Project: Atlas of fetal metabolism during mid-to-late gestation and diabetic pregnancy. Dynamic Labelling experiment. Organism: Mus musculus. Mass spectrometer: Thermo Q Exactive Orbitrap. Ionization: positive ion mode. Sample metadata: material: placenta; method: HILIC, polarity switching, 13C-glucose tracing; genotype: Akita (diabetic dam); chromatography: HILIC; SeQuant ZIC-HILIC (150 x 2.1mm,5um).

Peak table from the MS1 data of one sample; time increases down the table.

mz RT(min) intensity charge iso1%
290.170 14.44 4.3e3 - -
110.097 14.44 3.8e3 - -
203.052 14.44 3.5e3 - -
137.059 14.44 2.9e3 - -
339.344 14.44 2.8e3 - -
257.179 14.50 6.0e4 - -
265.111 14.50 1.1e4 - -
215.138 14.50 1.1e4 - -
211.116 14.50 9.8e3 - -
239.169 14.50 8.5e3 - -
126.102 14.50 6.5e3 - -
256.176 14.50 5.2e3 - -
144.047 14.50 3.1e3 - -
466.828 14.50 3.0e3 - -
357.988 14.50 2.9e3 - -
152.107 14.50 2.9e3 - -
130.122 14.50 2.8e3 - -
101.079 14.50 2.7e3 - -
312.899 14.50 2.3e3 - -
144.113 14.55 6.2e4 - -
190.131 14.55 3.6e4 - -
233.149 14.55 3.1e4 - -
172.108 14.55 1.7e4 - -
400.221 14.55 9.8e3 - -
198.112 14.55 9.3e3 - -
122.071 14.55 8.9e3 - -
131.118 14.55 6.6e3 - -
202.933 14.55 6.0e3 - -
254.169 14.55 4.2e3 - -
209.059 14.55 3.9e3 - -
383.875 14.55 3.7e3 - -
180.904 14.55 3.7e3 - -
216.122 14.55 3.5e3 - -
154.122 14.55 3.2e3 - -
151.086 14.55 3.2e3 - -
395.918 14.55 3.0e3 - -
454.813 14.55 2.9e3 - -
168.101 14.55 2.6e3 - -
234.133 14.60 1.4e4 - -
354.209 14.60 2.6e3 - -
